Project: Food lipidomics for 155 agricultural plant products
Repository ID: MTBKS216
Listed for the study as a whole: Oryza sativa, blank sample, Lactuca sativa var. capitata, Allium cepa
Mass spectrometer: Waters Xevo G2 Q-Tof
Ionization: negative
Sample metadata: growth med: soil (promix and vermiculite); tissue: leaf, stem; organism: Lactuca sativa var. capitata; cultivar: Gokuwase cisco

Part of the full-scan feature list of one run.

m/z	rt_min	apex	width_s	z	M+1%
137.0107	4.90	1.6e2	13	-	-
826.5577	4.90	6.8e2	8	-	-
821.5700	4.90	4.6e2	3	-	-
801.5381	4.90	2.3e2	2	-	-
898.5513	4.90	1.8e2	3	-	-
672.4600	4.90	1.7e2	4	-	-
695.4619	4.91	5.2e2	5	-	-
849.5766	4.91	2.7e2	3	-	-
803.5652	4.92	5.4e2	4	-	-
834.6320	4.92	4.9e2	2	-	-
896.6136	4.92	2.7e2	3	-	-
743.4794	4.92	2.2e2	3	-	-
691.4367	4.92	1.7e2	3	-	-
954.5162	4.92	6.3e2	2	-	-
856.6076	4.92	5.4e2	6	-	-
913.6707	4.92	4.6e2	7	-	-
927.4809	4.92	4.2e2	4	-	-
741.5491	4.92	3.2e2	3	-	-
819.5228	4.92	1.6e2	3	-	-
199.8046	4.93	5.0e2	6	-	-
696.4675	4.93	2.3e2	3	-	-
221.8479	4.93	1.8e2	2	-	-
816.5327	4.93	1.7e2	4	-	-
671.5519	4.94	6.7e2	1	-	-
925.4907	4.94	5.0e2	4	1	63
974.7059	4.94	4.1e2	2	-	-
834.6118	4.95	6.7e2	4	-	-
655.5710	4.95	2.3e2	3	-	-
973.5393	4.95	1.6e2	4	-	-
841.5810	4.95	4.9e2	5	-	-
845.6618	4.95	3.9e2	3	-	-
965.5070	4.95	2.8e2	2	-	-
797.6068	4.95	1.6e2	3	-	-
800.5416	4.96	4.0e2	9	-	-
675.5435	4.96	4.0e2	2	-	-
974.5413	4.96	3.3e2	2	-	-
684.5811	4.96	3.2e2	3	-	-
701.5690	4.96	3.2e2	6	1	58
823.5729	4.96	2.3e2	1	-	-
130.0431	4.96	2.1e2	4	-	-
137.0395	4.96	2.8e2	2	-	-
123.0543	4.96	2.6e2	3	-	-
674.5481	4.96	4.7e2	4	-	-
828.5663	4.96	4.3e2	3	-	-
845.5618	4.96	1.5e2	2	-	-
812.5388	4.97	2.8e2	1	-	-
914.6894	4.97	2.6e2	2	-	-
844.5897	4.97	2.4e2	3	-	-
742.5558	4.97	1.7e2	1	-	-
462.4070	4.97	4.1e2	3	-	-
849.6061	4.97	3.0e2	3	-	-
671.4617	4.98	6.3e2	4	-	-
824.5636	4.98	3.4e2	3	-	-
727.5863	4.98	2.2e2	2	-	-
970.5479	4.98	2.4e2	2	-	-
219.8465	4.98	2.2e2	2	-	-
943.6422	4.98	1.8e2	2	-	-
996.7156	4.99	5.0e2	2	-	-
815.5569	4.99	3.2e2	2	-	-
769.5562	4.99	2.8e2	2	-	-
843.5809	4.99	4.1e2	2	-	-
322.7102	4.99	2.6e2	1	-	-
853.6070	4.99	1.6e2	2	-	-
134.0367	4.99	1.6e2	4	-	-
843.6121	4.99	3.7e2	2	-	-
714.5133	4.99	2.7e2	2	-	-
792.5286	4.99	2.6e2	3	-	-
782.5770	4.99	2.6e2	3	-	-
162.8350	4.99	2.4e2	2	-	-
943.5295	4.99	2.4e2	1	-	-
710.5882	4.99	2.2e2	3	-	-
997.7114	5.00	3.5e2	2	-	-
594.4400	5.00	3.0e2	2	1	49
1006.5057	5.00	3.0e2	3	-	-
867.6383	5.00	6.6e2	5	-	-
695.4582	5.00	2.8e2	2	-	-
768.5621	5.01	6.3e2	3	-	-
856.6125	5.01	3.5e2	5	-	-
972.5268	5.01	3.4e2	3	-	-
971.5345	5.01	3.1e2	3	-	-
808.5845	5.01	3.0e2	2	-	-
912.6882	5.01	2.8e2	2	-	-
162.8447	5.01	2.0e2	1	-	-
781.5665	5.02	1.8e2	3	-	-
808.6048	5.02	5.2e2	2	-	-
917.6661	5.02	3.9e2	3	-	-
900.5859	5.02	2.6e2	2	-	-
890.6460	5.02	4.3e2	2	-	-
106.0409	5.02	3.1e2	4	-	-
693.4538	5.03	4.5e2	11	-	-
956.5396	5.03	4.1e2	2	-	-
320.7173	5.03	2.9e2	3	-	-
124.0492	5.03	2.6e2	2	-	-
669.4502	5.03	2.4e2	6	-	-
823.5752	5.03	2.2e2	3	-	-
995.5395	5.03	1.7e2	2	-	-
918.6556	5.03	3.6e2	2	-	-
996.7012	5.03	3.0e2	1	-	-
123.0529	5.03	2.4e2	2	-	-
199.8025	5.03	1.9e2	2	-	-
869.5306	5.03	1.9e2	1	-	-
843.5977	5.04	5.2e2	2	-	-
1044.6778	5.04	4.5e2	2	-	-
826.5603	5.04	5.3e2	4	-	-
951.5126	5.04	4.9e2	2	-	-
815.5516	5.04	3.8e2	1	-	-
566.4132	5.04	2.4e2	4	-	-
974.6987	5.04	2.1e2	2	-	-
998.7269	5.04	2.0e2	2	-	-
587.4453	5.04	1.9e2	3	-	-
858.5534	5.04	1.8e2	2	-	-
833.6112	5.04	6.8e2	3	-	-
900.6667	5.04	6.1e2	4	1	58
943.4893	5.04	4.3e2	3	-	-
859.6196	5.04	2.2e2	1	-	-
821.5698	5.04	2.1e2	2	-	-
322.7193	5.05	3.0e2	1	-	-
894.6604	5.05	2.0e2	2	-	-
755.5620	5.05	2.1e2	2	-	-
994.5266	5.05	1.5e2	2	-	-
221.8450	5.05	1.5e2	2	-	-
876.6494	5.06	6.7e2	1	-	-
637.5040	5.06	5.1e2	2	-	-
1006.4980	5.06	3.1e2	3	-	-
968.4949	5.06	2.9e2	2	-	-
673.4806	5.06	2.0e2	2	-	-
944.4970	5.06	3.9e2	5	-	-
808.5874	5.06	2.4e2	2	-	-
782.5725	5.06	2.2e2	2	-	-
946.5147	5.06	2.1e2	2	-	-
959.5123	5.06	2.0e2	4	-	-
627.4709	5.07	6.3e2	1	1	38
952.5104	5.07	5.5e2	2	-	-
890.6437	5.07	4.4e2	2	-	-
831.5962	5.07	4.3e2	5	-	-
808.5802	5.07	3.0e2	2	-	-
531.4355	5.07	1.8e2	2	-	-
756.3423	5.07	3.2e2	1	-	-
829.5497	5.07	2.1e2	3	-	-
123.0578	5.07	2.0e2	3	-	-
951.5027	5.07	5.1e2	2	-	-
844.5935	5.07	3.5e2	2	-	-
991.5003	5.07	2.9e2	2	-	-
945.4889	5.07	2.8e2	2	-	-
627.4790	5.08	5.3e2	3	1	45
897.5952	5.08	4.4e2	2	-	-
144.8821	5.08	3.5e2	8	-	-
1043.6552	5.08	2.9e2	2	-	-
142.8852	5.08	2.0e2	10	-	-
960.5007	5.08	1.9e2	3	-	-
848.5879	5.08	1.6e2	3	-	-
772.5804	5.08	5.9e2	5	1	33
819.5308	5.08	3.0e2	1	-	-
846.6585	5.08	2.9e2	2	-	-
638.5062	5.08	1.8e2	2	-	-
802.5536	5.09	6.8e2	3	-	-
160.8402	5.09	3.2e2	4	-	-
897.6297	5.09	2.6e2	1	-	-
695.4539	5.09	4.8e2	4	-	-
804.5761	5.09	4.8e2	2	-	-
505.4262	5.09	4.1e2	3	-	-
322.7142	5.09	3.2e2	3	-	-
824.5505	5.09	2.3e2	2	-	-
846.5788	5.09	2.3e2	2	-	-
691.4317	5.09	1.8e2	2	-	-
861.6393	5.10	6.3e2	3	-	-
796.5816	5.10	5.9e2	6	1	71
896.6154	5.10	4.2e2	3	-	-
1003.5410	5.10	4.2e2	2	-	-
697.4646	5.10	2.6e2	3	-	-
859.6254	5.10	5.6e2	4	-	-
671.4732	5.10	5.4e2	3	-	-
685.4813	5.10	2.3e2	5	-	-
941.4937	5.10	1.9e2	3	-	-
187.9420	5.10	1.7e2	5	-	-
1022.5061	5.10	1.5e2	2	-	-
884.5240	5.10	4.8e2	2	-	-
835.6166	5.10	4.2e2	4	-	-
803.5733	5.10	3.3e2	2	-	-
898.6307	5.10	3.0e2	2	-	-
828.6589	5.10	2.4e2	2	-	-
1002.5455	5.11	5.6e2	2	-	-
828.5637	5.11	5.0e2	3	-	-
836.6234	5.11	4.3e2	4	-	-
857.5940	5.11	3.6e2	1	-	-
601.5190	5.11	2.4e2	1	-	-
596.4576	5.11	6.6e2	2	1	30
627.5508	5.11	3.3e2	2	-	-
854.5844	5.11	3.0e2	2	-	-
800.5429	5.11	2.8e2	4	-	-
1004.5563	5.11	2.3e2	2	-	-
534.4640	5.12	6.8e2	3	-	-
830.5889	5.12	5.9e2	6	-	-
697.4789	5.12	2.3e2	2	-	-
1002.5550	5.12	6.8e2	1	-	-
841.5865	5.12	5.0e2	2	-	-
1019.5250	5.12	3.2e2	2	-	-
124.0522	5.12	2.0e2	5	-	-
626.5426	5.12	6.7e2	2	-	-
162.8381	5.12	3.2e2	2	-	-
910.5854	5.12	2.7e2	2	-	-
869.6054	5.12	1.8e2	2	-	-
1001.5530	5.13	5.0e2	5	-	-
696.4598	5.13	2.1e2	3	-	-
767.5487	5.13	4.8e2	3	-	-
671.4621	5.13	4.4e2	3	-	-
695.4664	5.13	4.1e2	7	-	-
845.6312	5.13	3.4e2	2	-	-
599.5287	5.14	3.8e2	2	1	50
142.8819	5.14	3.5e2	2	-	-
134.0365	5.14	2.1e2	2	-	-
107.0221	5.14	1.6e2	1	-	-
182.8347	5.14	1.5e2	1	-	-
855.5922	5.14	2.5e2	3	-	-
737.6151	5.15	3.6e2	2	-	-
1242.7978	5.15	3.2e2	2	-	-
736.6235	5.15	2.7e2	3	-	-
485.2795	5.15	2.0e2	2	-	-
221.8437	5.16	3.6e2	3	-	-
219.8480	5.17	6.8e2	5	-	-
199.8048	5.17	5.8e2	6	-	-
1591.1146	5.17	5.8e2	5	-	-
255.8238	5.17	3.4e2	8	-	-
320.7157	5.17	2.5e2	6	-	-
1080.4044	5.19	5.3e2	9	-	-
940.2063	5.19	5.1e2	8	-	-
939.0102	5.19	4.3e2	9	-	-
957.5148	5.19	4.3e2	4	-	-
1071.3741	5.19	2.3e2	7	-	-
1424.9596	5.21	5.0e2	6	-	-
724.6055	5.21	4.0e2	8	-	-
921.3242	5.21	1.8e2	8	-	-
144.8862	5.23	2.1e2	10	-	-
1079.4075	5.26	5.8e2	10	-	-
981.5456	5.26	3.4e2	14	-	-
1083.3988	5.28	6.2e2	8	-	-
320.7214	5.28	3.8e2	5	-	-
1025.5261	5.28	2.1e2	4	-	-
1048.5481	5.28	1.7e2	10	-	-
1073.3952	5.29	4.7e2	4	-	-
1009.5481	5.29	2.9e2	14	-	-
1072.3832	5.29	2.5e2	9	-	-
963.5456	5.29	1.9e2	7	-	-
918.5331	5.29	1.5e2	8	-	-
1005.5358	5.31	6.4e2	14	1	72
961.5525	5.31	5.8e2	10	-	-
1003.5647	5.31	4.3e2	5	1	86
983.5530	5.31	3.8e2	13	-	-
1023.5451	5.31	3.3e2	9	-	-
958.5185	5.31	2.6e2	7	-	-
1032.6192	5.31	2.0e2	7	-	-
770.5900	5.32	4.3e2	7	-	-
1022.5287	5.32	4.1e2	7	-	-
1008.5472	5.32	2.8e2	7	-	-
1045.7076	5.33	6.5e2	5	1	57
1007.5595	5.33	4.9e2	3	-	-
1011.5811	5.33	3.6e2	5	-	-
795.5956	5.33	3.1e2	4	-	-
995.5534	5.33	3.0e2	6	-	-
968.5321	5.33	1.8e2	4	-	-
1057.5837	5.33	1.5e2	5	-	-
671.4849	5.34	3.6e2	4	-	-
741.5996	5.34	2.0e2	6	-	-
1036.5824	5.36	3.3e2	4	-	-
142.8823	5.36	2.4e2	9	-	-
1049.5185	5.37	4.0e2	3	-	-
221.8486	5.37	2.9e2	3	-	-
1065.5641	5.37	2.1e2	3	-	-
858.6413	5.38	6.2e2	6	-	-
951.5267	5.38	5.3e2	5	-	-
830.6023	5.38	3.5e2	3	-	-
870.6062	5.38	2.9e2	5	-	-
927.6538	5.38	2.2e2	5	-	-
752.5763	5.38	4.7e2	5	-	-
763.6151	5.38	3.7e2	5	-	-
770.5781	5.38	3.2e2	6	-	-
322.7225	5.38	2.3e2	9	-	-
669.4556	5.38	2.2e2	5	-	-
1013.5798	5.38	1.8e2	11	-	-
826.5823	5.39	4.4e2	4	-	-
857.6177	5.39	4.3e2	3	-	-
739.6389	5.39	3.8e2	3	-	-
982.5651	5.39	3.6e2	2	-	-
969.5231	5.39	3.2e2	3	-	-
693.4541	5.39	3.2e2	7	-	-
720.6276	5.39	2.7e2	6	-	-
844.5791	5.39	2.6e2	5	-	-
824.5455	5.39	2.5e2	3	-	-
1037.5729	5.40	4.6e2	7	1	71
871.6152	5.40	3.3e2	5	-	-
1051.5375	5.40	3.0e2	4	-	-
814.5542	5.40	2.9e2	4	-	-
841.5940	5.40	2.9e2	5	-	-
1050.5140	5.40	2.4e2	5	-	-
496.4820	5.40	2.0e2	2	-	-
826.6736	5.40	2.0e2	6	-	-
751.6224	5.41	6.9e2	5	-	-
734.5659	5.41	6.1e2	4	1	63
752.6240	5.41	5.6e2	3	-	-
735.5772	5.41	4.6e2	6	-	-
722.6154	5.41	3.6e2	4	-	-
740.6145	5.41	3.5e2	5	-	-
783.5855	5.41	2.7e2	2	-	-
975.7241	5.41	2.7e2	4	-	-
754.6128	5.41	2.4e2	5	-	-
714.6169	5.42	5.4e2	3	-	-
486.4689	5.42	4.5e2	8	-	-
828.6119	5.42	3.5e2	3	-	-
756.6280	5.42	3.3e2	4	-	-
721.6269	5.42	2.4e2	6	-	-
137.0102	5.42	1.8e2	8	-	-
893.6413	5.43	6.4e2	4	-	-
756.6157	5.43	6.3e2	6	-	-
738.6274	5.43	5.2e2	4	-	-
698.5891	5.43	4.7e2	4	-	-
127.0530	5.43	2.9e2	2	-	-
187.9451	5.43	1.8e2	5	-	-
858.6153	5.44	3.9e2	3	-	-
856.6092	5.44	2.5e2	10	-	-
884.6418	5.45	4.4e2	6	1	62
783.6042	5.45	4.0e2	2	-	-
693.4672	5.45	4.3e2	2	-	-
941.5584	5.45	3.5e2	4	-	-
953.5139	5.45	3.4e2	2	-	-
910.6593	5.45	2.4e2	6	-	-
671.4625	5.46	4.8e2	5	-	-
844.6056	5.46	3.8e2	4	-	-
485.2959	5.46	2.6e2	2	-	-
991.5185	5.46	1.8e2	3	-	-
975.7342	5.46	6.1e2	3	-	-
195.8147	5.46	5.9e2	2	-	-
840.5832	5.46	4.5e2	3	-	-
750.6461	5.46	4.2e2	4	-	-
768.6351	5.46	3.0e2	2	-	-
769.5679	5.46	2.0e2	3	-	-
1077.7321	5.46	2.0e2	3	-	-
322.7157	5.46	1.9e2	6	-	-
743.6193	5.46	2.6e2	2	-	-
174.9546	5.46	2.0e2	2	-	-
1051.5307	5.46	1.7e2	3	-	-
783.5909	5.47	6.1e2	2	-	-
856.6705	5.47	4.8e2	2	-	-
810.6109	5.47	4.5e2	4	-	-
870.6237	5.47	3.4e2	4	-	-
187.9426	5.47	1.7e2	5	-	-
858.6054	5.47	3.6e2	4	-	-
857.6073	5.47	3.6e2	2	-	-
804.5733	5.47	2.8e2	3	-	-
951.5272	5.48	4.8e2	2	-	-
486.4629	5.48	3.7e2	2	-	-
935.5114	5.48	3.2e2	4	-	-
988.5403	5.48	2.3e2	2	-	-
871.6091	5.48	2.0e2	2	-	-
142.8818	5.48	1.5e2	3	-	-
1071.7283	5.48	5.2e2	6	-	-
784.5886	5.48	3.2e2	6	-	-
855.6454	5.48	2.8e2	2	-	-
1049.7451	5.48	2.3e2	4	-	-
1061.7000	5.48	2.1e2	3	-	-
869.6352	5.48	6.3e2	3	-	-
695.4684	5.48	5.9e2	5	-	-
1000.5628	5.48	5.9e2	4	-	-
954.6650	5.48	5.8e2	5	-	-
884.6188	5.48	3.4e2	3	-	-
142.8850	5.48	2.3e2	5	-	-
1014.5766	5.51	5.2e2	4	-	-
896.5684	5.51	3.5e2	4	-	-
1015.5512	5.51	3.3e2	3	-	-
935.5391	5.51	2.9e2	4	-	-
221.8424	5.51	2.7e2	5	-	-
967.5466	5.51	2.4e2	3	1	62
1019.5665	5.51	2.0e2	6	-	-
320.7176	5.51	1.7e2	8	-	-
995.5554	5.53	5.6e2	8	-	-
940.7097	5.53	5.2e2	5	-	-
880.6359	5.53	4.9e2	6	-	-
991.4880	5.53	3.8e2	6	-	-
962.5502	5.53	3.4e2	4	-	-
939.7160	5.53	2.7e2	6	-	-
1011.5628	5.53	2.6e2	6	1	96
1005.5388	5.54	6.7e2	6	1	80
1007.5552	5.54	4.7e2	4	-	-
992.5675	5.54	3.2e2	5	-	-
985.5556	5.54	2.7e2	4	-	-
955.6827	5.54	1.9e2	7	-	-
1029.5714	5.54	1.6e2	6	-	-
1003.5574	5.56	6.0e2	5	1	84
957.5238	5.56	3.5e2	5	-	-
219.8470	5.57	3.8e2	8	-	-
1023.5685	5.57	2.8e2	4	-	-
532.4515	5.57	2.3e2	5	-	-
1034.5860	5.57	2.1e2	4	-	-
199.8045	5.58	3.8e2	7	-	-
938.3691	5.58	2.8e2	5	-	-
1040.6040	5.58	2.8e2	3	-	-
982.5589	5.58	2.6e2	5	-	-
1079.4052	5.59	2.8e2	2	-	-
968.5519	5.59	2.8e2	5	-	-
257.8194	5.59	1.5e2	8	-	-
965.5434	5.59	1.5e2	11	-	-
